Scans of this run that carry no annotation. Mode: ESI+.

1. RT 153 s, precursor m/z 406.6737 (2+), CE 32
129.1022 100
84.0445 83
406.6749 79
397.6709 79
110.0717 65
84.0811 65
102.0549 50
86.0962 38
60.0445 34
398.1781 34
355.1623 30
106.0501 28
217.0833 26
88.0393 22

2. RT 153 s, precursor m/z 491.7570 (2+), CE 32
491.7564 100
110.0714 91
86.0967 21
155.0912 20
266.1237 19
130.0500 18
147.0779 18
249.0987 14
129.1027 14
84.0446 10
410.2125 10
84.0808 9
482.7535 8
483.2435 8

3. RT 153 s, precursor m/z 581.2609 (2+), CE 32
105.0660 100
216.0980 96
129.1023 75
445.2402 57
946.4294 54
581.2629 47
181.0610 39
703.3347 34
186.1238 29
261.1555 25
331.1250 22
947.4236 22
532.2759 22
370.2138 20

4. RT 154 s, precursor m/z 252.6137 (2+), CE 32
84.0443 100
286.1505 82
136.0755 77
110.0713 74
249.0983 72
235.5848 69
199.0937 68
221.1030 68
175.1196 45
430.1707 38
108.0439 30
211.0948 30
225.0932 27
82.0647 25

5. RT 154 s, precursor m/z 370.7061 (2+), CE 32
110.0714 100
370.7058 83
86.0965 35
129.1024 24
266.1246 23
155.0931 19
314.1649 16
87.0553 14
249.0974 14
84.0808 14
296.6456 12
362.1937 11
305.6524 9
348.1967 9

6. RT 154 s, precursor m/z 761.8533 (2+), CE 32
761.8568 100
110.0714 32
209.1397 19
237.1344 9
164.1183 9
871.4367 6
1286.5737 6
752.8528 4
619.3526 4
753.3442 4
709.3352 3
334.1490 3
1171.5410 3
652.2703 3

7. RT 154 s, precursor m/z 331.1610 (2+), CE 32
129.1022 100
72.0809 62
226.1180 43
70.0287 42
373.1732 38
240.1335 31
84.0807 27
262.1397 25
145.0608 24
239.1511 22
372.1859 20
390.2009 18
173.0552 17
101.0709 13

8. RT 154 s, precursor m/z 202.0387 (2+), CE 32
184.0282 100
202.0386 92
142.0178 31
124.0068 13
220.0502 10
160.0284 10
183.9119 6
98.9757 3
173.9806 3
166.0179 3
84.9600 2
156.1025 2

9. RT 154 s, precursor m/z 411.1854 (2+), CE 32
173.0921 100
201.0872 58
621.2845 52
411.1847 44
175.1190 36
304.1594 31
155.0811 22
183.0757 21
86.0600 20
534.2532 20
125.0719 19
60.0444 18
393.1733 16
84.0442 15

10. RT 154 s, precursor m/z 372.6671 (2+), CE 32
110.0714 100
86.0965 38
111.0752 36
129.1024 30
87.0553 21
315.6707 17
70.0652 16
84.0807 16
155.0929 16
363.6964 15
267.1282 14
87.0999 13
298.1486 12
116.0710 12

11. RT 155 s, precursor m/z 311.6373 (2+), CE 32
110.0714 100
187.1075 53
70.0655 36
137.0794 25
136.0761 25
147.0771 24
106.0501 24
60.0448 23
129.1030 21
148.0793 20
84.0445 16
130.0501 14
156.0776 13
215.1048 13

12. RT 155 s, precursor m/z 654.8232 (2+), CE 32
129.1023 100
110.0715 71
654.8232 54
646.3107 25
646.7979 23
101.0703 21
130.0864 15
635.2328 13
147.1125 12
675.3853 12
369.1396 11
241.0821 11
226.1193 11
632.2561 11

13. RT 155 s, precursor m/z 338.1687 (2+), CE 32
129.1023 100
258.1447 94
84.0445 70
72.0809 63
147.1129 47
84.0808 39
130.0868 35
181.0614 35
227.0665 33
257.1612 32
275.1715 31
355.1620 31
102.0549 27
431.2598 26

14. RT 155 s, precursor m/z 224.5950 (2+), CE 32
227.0413 100
208.0327 18
228.0218 16
229.0068 13
207.0322 12
209.0265 8
210.0114 7
226.1225 3
210.9992 2

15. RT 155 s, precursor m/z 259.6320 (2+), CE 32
304.1612 100
187.1078 88
88.0394 36
72.0807 32
127.0867 32
286.1505 24
70.0651 23
152.0705 20
242.1129 19
403.2295 17
287.1365 16
142.0850 15
102.0552 15
112.0873 14

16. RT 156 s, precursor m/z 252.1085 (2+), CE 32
286.1512 100
84.0444 94
199.0952 77
175.1195 60
211.0957 48
225.0931 32
154.0488 29
108.0442 28
82.0652 24
197.0985 22
234.0966 21
85.0289 20
304.1613 20
70.0656 19

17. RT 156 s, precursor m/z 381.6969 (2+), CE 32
110.0714 100
381.6942 74
88.0392 14
72.0807 14
325.1529 13
209.1404 10
377.4260 10
84.0803 10
237.1361 10
60.0446 9
129.1016 8
111.0753 6
253.0925 5
87.0547 5

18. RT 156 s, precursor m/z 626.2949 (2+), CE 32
604.3010 100
604.7988 54
110.0718 10
595.7898 9
626.2971 7
431.2742 6
158.0924 6
568.3323 6
559.7744 4
596.2786 4
129.1022 4
824.4443 4
939.4839 3
101.0708 3

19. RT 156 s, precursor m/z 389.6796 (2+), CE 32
389.6796 100
333.1373 51
367.6664 49
311.1240 43
86.0963 19
253.6110 16
302.6109 16
110.0714 15
244.6057 15
368.1660 14
245.0983 13
324.6255 12
237.1011 11
293.6057 11

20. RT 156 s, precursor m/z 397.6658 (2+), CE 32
110.0715 100
397.6650 86
375.6516 83
86.0966 71
70.0653 65
157.1087 61
84.0807 40
138.0665 40
261.5971 40
252.5920 35
296.6125 32
292.0480 31
301.5951 30
253.0853 28

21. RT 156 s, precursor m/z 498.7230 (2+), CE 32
498.7223 100
110.0712 27
84.0443 24
129.1016 17
84.0810 17
101.0711 13
147.1132 11
241.0823 10
130.0870 10
490.2086 7
362.2034 6
489.7169 6
102.0551 5
369.1397 5

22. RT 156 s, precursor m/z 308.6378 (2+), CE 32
70.0652 100
116.0707 63
70.0289 31
501.2174 28
502.1935 27
251.5985 26
387.1593 24
112.0864 11
272.1355 10
88.0393 10
386.2042 10
255.1084 9
74.0236 9
291.0908 6

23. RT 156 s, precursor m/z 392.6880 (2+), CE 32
392.6884 100
110.0707 33
762.3950 30
88.0394 19
149.0242 17
336.1465 15
159.0767 15
84.0444 13
494.2175 11
70.0652 9
133.0625 8
150.0259 8
84.0812 8
362.1581 7

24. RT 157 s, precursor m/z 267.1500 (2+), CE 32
129.1023 100
136.0612 79
244.1283 57
226.1172 43
462.2562 35
84.0810 26
357.2158 25
183.1149 19
198.1229 17
86.0964 17
84.0444 14
106.0498 12
153.0410 10
463.2564 9

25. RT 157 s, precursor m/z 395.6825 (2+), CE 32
129.1024 100
72.0809 63
355.1614 55
84.0444 52
373.1733 41
262.1404 39
240.1336 36
84.0810 35
337.1536 25
239.1506 21
372.1873 20
102.0553 20
134.0449 20
390.1994 18

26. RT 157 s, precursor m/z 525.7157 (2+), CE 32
110.0714 100
209.1397 30
237.1341 18
164.1183 14
452.6809 11
814.2979 8
253.0930 6
517.2151 6
652.2670 5
138.0665 5
84.0446 5
453.1779 4
516.7226 4
431.2724 4

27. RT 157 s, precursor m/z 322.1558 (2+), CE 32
183.1129 100
84.0445 69
102.0550 56
367.2088 35
72.0809 31
397.1833 31
496.2516 30
130.0500 27
70.0652 22
468.2563 22
112.0870 20
148.0605 19
157.1086 18
211.1080 12

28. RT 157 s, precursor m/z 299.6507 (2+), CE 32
281.0509 100
84.0444 98
130.0500 88
110.0714 80
102.0551 55
251.1502 45
283.0357 40
223.1555 37
282.0517 29
147.0765 22
265.0196 19
199.0713 19
282.1317 17
434.2185 17

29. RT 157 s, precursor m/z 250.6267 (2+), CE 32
286.1506 100
187.1081 53
70.0653 51
152.0708 49
72.0809 48
141.1024 47
102.0550 42
304.1615 41
112.0868 38
157.1097 33
127.0875 33
84.0444 32
130.0506 31
88.0392 29

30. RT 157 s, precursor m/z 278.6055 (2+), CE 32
214.0847 100
205.0786 61
278.6054 44
223.0900 35
165.5766 23
214.5849 20
149.0235 18
174.5827 14
269.5991 13
156.5715 12
260.1406 12
184.0691 10
221.0932 9
84.0446 8

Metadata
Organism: Homo sapiens
Mass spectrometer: Thermo Q Exactive HF-X Orbitrap
Preparation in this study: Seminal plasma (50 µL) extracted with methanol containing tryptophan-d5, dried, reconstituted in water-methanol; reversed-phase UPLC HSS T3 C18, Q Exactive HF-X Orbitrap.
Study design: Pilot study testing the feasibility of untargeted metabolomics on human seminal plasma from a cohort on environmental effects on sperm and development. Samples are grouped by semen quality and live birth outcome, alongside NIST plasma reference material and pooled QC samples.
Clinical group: normal semen quality
Material: seminal plasma
Birth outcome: Not-live birth
Run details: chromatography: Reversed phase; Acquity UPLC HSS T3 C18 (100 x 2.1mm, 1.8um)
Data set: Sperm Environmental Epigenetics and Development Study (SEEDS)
